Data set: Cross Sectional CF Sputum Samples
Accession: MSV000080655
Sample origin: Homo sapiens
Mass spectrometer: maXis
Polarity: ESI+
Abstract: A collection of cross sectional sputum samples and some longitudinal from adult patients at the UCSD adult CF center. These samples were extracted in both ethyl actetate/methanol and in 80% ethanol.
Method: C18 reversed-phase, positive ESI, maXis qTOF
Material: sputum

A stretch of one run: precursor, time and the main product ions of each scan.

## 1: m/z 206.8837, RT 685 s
97.0459 8
106.0457 8
107.0411 23
109.0332 10
109.0644 13
122.0826 9
123.9061 11
124.0687 13
136.0730 9
147.0838 9
148.0718 31
149.0710 9
150.0532 100
150.0903 12
161.0736 11
162.9569 9
164.1002 11
166.1006 9
177.0713 8
177.1004 9
189.0339 8
190.0732 9

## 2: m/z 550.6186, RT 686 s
90.9568 12
134.9919 10
151.9910 10
164.0218 11
190.0123 12
211.0531 12
220.9190 11
226.9431 11
255.1478 11
282.2652 33
298.3400 20
320.8192 10
351.3519 10
359.1378 12
451.2153 11
454.5023 12
463.8311 11
478.1844 10
494.5652 23
534.3696 10
547.2536 11
550.6156 100

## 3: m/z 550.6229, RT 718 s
135.0057 12
137.0811 12
147.0006 12
184.8719 15
190.0051 13
193.0049 12
223.2119 15
230.0262 16
233.0117 11
262.2461 17
268.9525 11
279.0747 12
298.3418 15
338.3320 12
375.1425 13
376.2792 15
433.4015 13
464.5333 15
492.5433 17
508.8287 12
548.5865 19
550.6213 100

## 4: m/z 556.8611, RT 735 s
88.0658 69
103.9921 53
148.0007 55
158.9538 64
166.9943 53
193.9669 60
212.2250 47
214.0623 44
216.9143 87
226.9391 100
235.9013 49
238.9953 53
244.0777 50
257.9986 47
263.0073 52
268.2877 51
270.9491 55
275.0714 43
282.3076 55
421.0355 48
464.5090 77
509.5392 48

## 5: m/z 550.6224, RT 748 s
80.9262 7
150.0511 8
159.0517 8
185.1072 10
203.8604 9
243.2516 9
254.2722 9
254.3039 8
280.2914 8
282.3049 10
296.2106 8
299.3186 8
309.1311 8
338.3468 8
420.3574 7
433.9730 7
492.5529 10
508.5398 36
509.5507 13
537.0614 10
547.5239 7
550.6204 100

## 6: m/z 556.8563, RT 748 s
80.9284 55
87.0219 47
88.1234 48
90.9575 100
103.9897 50
134.9925 50
150.9902 46
158.9504 71
171.1245 47
186.8723 48
190.9298 57
214.0093 53
216.9078 83
218.9008 99
224.9470 46
226.9448 73
284.2727 47
350.1977 57
385.7903 54
509.5402 47
510.5377 50
554.5511 50

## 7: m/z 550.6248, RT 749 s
80.9282 10
111.1025 9
147.0010 7
162.0371 13
162.9799 8
184.1244 8
218.9059 7
245.8386 7
252.9241 7
254.2718 9
257.2604 10
291.1590 7
297.9348 7
331.1315 8
389.9568 7
431.1584 8
466.8683 8
508.5426 27
509.5458 13
510.5445 9
548.5676 11
550.6248 100

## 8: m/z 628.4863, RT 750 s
123.0826 6
126.0576 5
133.0748 5
226.9470 5
265.1770 5
275.0843 5
282.2657 5
286.9711 5
342.8675 4
347.1693 5
355.1224 5
359.0217 5
526.6738 5
535.2718 5
560.4427 6
560.5002 100
560.6451 7
561.5048 24
562.5010 14
566.2368 4
625.4327 4

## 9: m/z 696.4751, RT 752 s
118.0760 14
134.0005 14
147.0031 14
149.0932 16
160.0235 14
189.0200 13
190.0875 13
198.1194 16
213.0506 13
216.9129 16
226.9393 19
243.9529 14
248.0593 13
274.9619 14
295.9712 13
311.2868 24
384.3703 13
443.3158 16
490.3414 14
560.4977 100
561.5046 61
679.4311 13

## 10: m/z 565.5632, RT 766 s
106.9504 12
124.0696 13
134.9865 20
158.9536 39
162.0392 14
175.0240 12
203.0578 12
226.2577 14
226.9414 48
282.2700 53
299.3081 28
300.3132 15
302.7677 13
309.3197 12
310.3044 100
327.1958 12
390.9693 12
466.5364 12
510.3007 12
521.5709 14
522.5457 16
563.5915 20

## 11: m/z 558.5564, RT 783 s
91.9628 48
99.0065 53
134.9874 61
146.9984 100
158.9499 77
162.9926 46
200.9644 42
211.0707 49
216.9135 60
226.9404 80
226.9733 45
250.0770 44
257.9886 47
295.8963 53
307.1772 52
317.8711 43
372.1535 48
387.8355 46
435.1670 45
467.5338 48
501.1816 44
558.5571 65

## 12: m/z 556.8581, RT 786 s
103.9898 21
123.0223 27
133.0723 23
141.1497 24
158.9466 42
184.8776 28
206.8862 25
216.9126 81
217.9172 22
226.9409 100
234.8861 24
242.2854 23
244.9508 23
255.1100 23
262.0083 23
269.2496 23
293.8650 25
317.0918 22
367.2227 30
450.4898 26
549.7777 28
554.5377 25

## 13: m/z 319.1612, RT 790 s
88.9730 13
103.9879 13
125.0507 13
213.1040 85
215.1028 14
219.1294 14
230.0689 17
236.0980 19
237.1025 35
238.1023 22
239.1007 25
242.1092 14
249.1035 12
260.1454 12
261.1205 13
264.1353 14
278.1311 51
279.1450 14
280.1555 13
287.1058 13
302.1287 17
319.1607 100

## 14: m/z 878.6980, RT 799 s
98.9668 9
145.0834 11
158.9486 10
184.0605 100
184.0997 10
185.0668 9
226.9423 14
267.9883 12
313.2688 9
475.8008 11
523.8389 10
525.8154 10
601.5168 12
602.5056 12
605.5525 15
674.7857 10
678.0532 9
728.5228 9
817.5977 11
818.6177 10
876.6514 11
878.6959 19
